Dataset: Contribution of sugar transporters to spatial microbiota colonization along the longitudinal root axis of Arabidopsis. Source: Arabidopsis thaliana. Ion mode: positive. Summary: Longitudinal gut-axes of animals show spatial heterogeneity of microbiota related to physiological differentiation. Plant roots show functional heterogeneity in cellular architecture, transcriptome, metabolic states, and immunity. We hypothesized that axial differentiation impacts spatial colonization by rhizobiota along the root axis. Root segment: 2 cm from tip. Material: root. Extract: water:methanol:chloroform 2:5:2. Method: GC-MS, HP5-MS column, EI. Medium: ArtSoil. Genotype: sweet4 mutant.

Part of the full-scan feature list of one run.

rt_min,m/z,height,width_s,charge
11.27,121.6,1.1e4,2,-
11.27,214.0,5.0e3,2,-
11.27,273.1,3.5e3,2,-
11.27,112.0,3.4e3,2,-
11.27,107.2,3.2e3,3,-
11.27,113.0,2.6e3,3,-
11.27,229.1,1.6e3,2,-
11.27,154.1,5.5e3,2,-
11.27,97.0,2.7e3,2,-
11.27,274.1,1.6e3,2,-
11.28,61.0,7.5e3,2,-
11.28,129.0,4.6e3,5,-
11.28,110.0,2.2e3,3,-
11.28,124.1,1.9e3,2,-
11.28,81.0,1.6e3,3,-
11.28,96.1,7.6e3,2,-
11.28,83.1,3.2e3,3,-
11.28,237.1,3.1e3,2,-
11.28,82.0,2.8e3,2,-
11.28,170.0,2.3e3,3,-
11.28,222.0,1.8e3,4,-
11.28,186.0,8.2e3,2,1
11.28,171.1,3.6e3,2,-
11.28,173.1,2.6e3,2,-
11.28,254.0,2.6e3,4,-
11.28,201.0,2.0e3,2,-
11.28,276.1,7.6e3,2,1
11.28,248.0,2.6e3,2,-
11.28,283.1,1.9e3,2,-
11.28,198.0,1.6e3,2,-
11.29,297.1,1.9e3,2,1
11.29,224.0,1.6e3,2,-
11.32,232.1,1.0e4,2,1
11.33,86.0,1.1e4,2,-
11.33,216.1,7.8e3,2,1
11.33,172.1,6.5e3,2,-
11.33,247.1,4.0e3,2,-
11.33,221.0,2.5e3,1,-
11.33,246.1,8.1e3,2,-
11.33,100.0,7.5e3,2,-
11.33,143.0,7.3e3,2,-
11.33,142.0,6.0e3,2,-
11.33,144.2,3.3e3,2,-
11.33,144.7,2.4e3,2,-
11.33,214.1,2.4e3,2,-
11.33,112.0,1.6e3,2,-
11.34,71.1,5.1e3,3,-
11.38,252.0,2.1e3,2,-
11.38,144.0,3.5e3,2,-
11.38,211.0,1.7e3,2,-
11.39,157.0,1.6e4,2,1
11.39,83.1,1.5e4,2,-
11.39,111.1,1.2e4,2,1
11.39,143.0,9.9e3,2,-
11.39,132.0,6.8e3,2,-
11.39,129.0,3.5e3,2,-
11.39,201.1,3.2e3,2,1
11.39,87.0,3.1e3,3,-
11.39,110.0,2.3e3,2,-
11.39,257.1,2.2e3,3,-
11.39,228.1,2.0e3,2,-
11.39,145.0,1.6e3,2,-
11.39,213.1,1.5e4,2,1
11.39,115.1,1.1e4,2,-
11.39,139.1,9.9e3,2,1
11.39,109.1,8.3e3,2,-
11.39,216.1,8.0e3,2,-
11.39,215.1,5.0e3,2,-
11.39,113.1,3.8e3,2,-
11.39,96.1,3.3e3,2,-
11.39,95.1,3.2e3,2,-
11.39,116.0,3.2e3,2,-
11.39,185.0,2.1e3,2,-
11.39,217.1,4.7e3,2,1
11.40,171.0,9.2e3,2,-
11.40,172.1,2.6e3,2,-
11.40,199.0,2.5e3,2,-
11.40,100.0,4.4e3,2,-
11.40,329.1,3.0e3,2,-
11.41,205.9,1.6e3,1,-
11.44,81.0,2.0e3,3,-
11.45,266.1,2.3e3,2,-
11.45,175.1,3.6e3,3,-
11.46,247.1,5.3e3,2,-
11.46,221.1,4.5e3,3,-
11.46,191.0,4.3e3,3,1
11.46,107.0,3.1e3,41,-
11.46,205.0,2.6e3,3,-
11.46,177.0,1.5e3,2,-
11.46,207.1,8.3e3,3,1
11.46,128.0,3.0e3,3,-
11.46,179.0,2.1e3,2,-
11.46,235.1,1.9e3,2,1
11.46,189.0,1.7e3,2,-
11.46,91.0,3.8e3,3,-
11.46,151.0,2.8e3,2,-
11.46,233.1,1.7e3,2,-
11.46,165.0,1.6e3,2,-
11.47,124.0,1.6e3,3,-
11.47,120.0,4.8e3,2,-
